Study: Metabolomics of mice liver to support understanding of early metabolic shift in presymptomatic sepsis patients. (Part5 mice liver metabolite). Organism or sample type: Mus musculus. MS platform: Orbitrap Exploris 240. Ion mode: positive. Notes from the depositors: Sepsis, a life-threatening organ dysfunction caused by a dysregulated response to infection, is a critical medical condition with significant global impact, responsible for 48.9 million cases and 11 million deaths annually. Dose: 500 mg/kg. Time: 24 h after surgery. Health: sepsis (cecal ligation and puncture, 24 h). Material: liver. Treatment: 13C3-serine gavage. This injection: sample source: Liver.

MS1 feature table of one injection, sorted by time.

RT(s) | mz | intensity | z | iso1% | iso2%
125 | 233.149 | 1.5e5 | - | - | -
125 | 308.899 | 1.3e5 | 1 | 11 | -
126 | 233.113 | 3.3e5 | - | - | -
127 | 73.969 | 2.9e5 | - | - | -
127 | 361.220 | 1.2e5 | - | - | -
128 | 79.956 | 1.1e5 | - | - | -
129 | 101.060 | 9.8e5 | 1 | 5 | -
129 | 246.145 | 5.7e5 | 1 | 13 | -
129 | 161.131 | 8.5e4 | - | - | -
130 | 113.060 | 1.7e5 | - | - | -
131 | 189.123 | 1.5e5 | - | - | -
131 | 114.091 | 2.6e5 | - | - | -
132 | 219.134 | 5.2e5 | 1 | 13 | -
134 | 141.959 | 1.4e5 | - | - | -
134 | 79.956 | 1.2e5 | - | - | -
134 | 256.082 | 1.0e5 | - | - | -
134 | 124.039 | 9.3e4 | - | - | -
135 | 457.169 | 1.0e5 | 1 | 28 | -
137 | 186.112 | 1.2e5 | - | - | -
140 | 211.980 | 9.2e4 | - | - | -
140 | 104.053 | 1.0e6 | 1 | 4 | 4
140 | 249.983 | 1.8e5 | - | - | -
140 | 102.055 | 1.3e5 | - | - | -
144 | 89.964 | 6.8e5 | - | - | -
145 | 274.187 | 4.1e5 | 1 | 10 | -
148 | 118.086 | 9.0e5 | - | - | -
148 | 145.049 | 2.7e5 | - | - | -
148 | 205.121 | 8.3e4 | - | - | -
148 | 308.091 | 1.5e5 | 1 | 26 | 21
149 | 161.092 | 2.8e5 | 1 | 6 | -
149 | 85.028 | 1.9e5 | - | - | -
149 | 260.197 | 1.3e5 | 1 | 12 | -
150 | 113.035 | 1.7e5 | - | - | -
150 | 312.884 | 9.4e4 | - | - | -
151 | 276.101 | 2.1e5 | 1 | 11 | -
156 | 191.103 | 9.5e4 | - | - | -
156 | 218.113 | 2.0e5 | 1 | 11 | -
156 | 200.103 | 1.7e5 | 1 | 14 | -
156 | 201.087 | 1.5e5 | 1 | 12 | -
157 | 84.044 | 1.0e6 | 1 | 6 | -
157 | 229.975 | 1.2e5 | - | - | -
159 | 119.959 | 1.3e5 | - | - | -
159 | 306.159 | 1.5e5 | 1 | 12 | -
160 | 86.096 | 1.4e5 | - | - | -
160 | 194.079 | 1.4e5 | - | - | -
161 | 88.076 | 2.7e5 | - | - | -
163 | 260.197 | 3.6e5 | 1 | 11 | -
166 | 269.161 | 1.4e5 | 1 | 12 | -
167 | 118.086 | 8.8e5 | - | - | -
169 | 124.039 | 1.2e5 | - | - | -
171 | 187.058 | 8.0e5 | 1 | 10 | -
171 | 133.050 | 7.0e5 | 1 | 8 | -
171 | 80.049 | 5.4e5 | - | - | -
171 | 150.076 | 5.2e5 | 1 | 9 | -
171 | 248.124 | 2.2e5 | 1 | 10 | -
171 | 115.039 | 2.2e5 | 1 | 9 | -
171 | 85.028 | 1.7e5 | 1 | 10 | -
171 | 73.028 | 1.2e5 | - | - | -
171 | 182.102 | 8.5e4 | - | - | -
182 | 247.129 | 4.6e5 | 1 | 12 | -
185 | 189.123 | 5.6e5 | 1 | 8 | -
185 | 72.081 | 1.3e5 | - | - | -
186 | 204.087 | 9.6e4 | - | - | -
190 | 212.113 | 6.7e5 | 1 | 10 | -
190 | 163.060 | 4.6e5 | 1 | 9 | -
190 | 217.068 | 3.1e5 | 1 | 10 | -
190 | 145.050 | 9.2e4 | - | - | -
195 | 306.159 | 1.4e5 | 1 | 11 | -
197 | 191.103 | 1.3e5 | - | - | -
199 | 278.117 | 1.5e5 | 1 | 9 | -
200 | 112.051 | 4.3e5 | 1 | 5 | -
200 | 244.093 | 2.4e5 | 1 | 13 | -
202 | 251.106 | 1.8e5 | 1 | 11 | -
203 | 286.122 | 1.2e5 | 1 | 15 | -
207 | 462.825 | 1.2e5 | - | - | -
208 | 484.828 | 1.3e5 | - | - | -
208 | 79.956 | 1.1e5 | - | - | -
213 | 175.108 | 1.2e5 | - | - | -
214 | 107.070 | 2.4e5 | - | - | -
214 | 89.060 | 1.5e5 | - | - | -
215 | 281.899 | 9.6e4 | - | - | -
216 | 282.883 | 1.3e5 | - | - | -
217 | 90.948 | 8.5e4 | - | - | -
217 | 130.050 | 1.1e5 | - | - | -
217 | 190.071 | 1.0e5 | - | - | -
220 | 136.062 | 3.3e5 | 1 | 8 | -
226 | 135.969 | 4.5e5 | - | - | -
226 | 246.145 | 3.3e5 | 1 | 11 | -
227 | 89.964 | 8.2e5 | - | - | -
227 | 177.956 | 1.6e5 | - | - | -
228 | 86.096 | 1.0e6 | - | - | -
228 | 73.969 | 2.7e5 | - | - | -
228 | 176.972 | 2.3e5 | - | - | -
228 | 119.959 | 1.3e5 | - | - | -
230 | 116.107 | 3.0e5 | 1 | 7 | -
230 | 232.027 | 1.8e5 | - | - | -
230 | 69.070 | 1.2e5 | - | - | -
234 | 218.139 | 2.9e5 | 1 | 10 | -
235 | 80.049 | 5.1e5 | - | - | -
236 | 264.873 | 3.2e5 | 1 | 6 | -
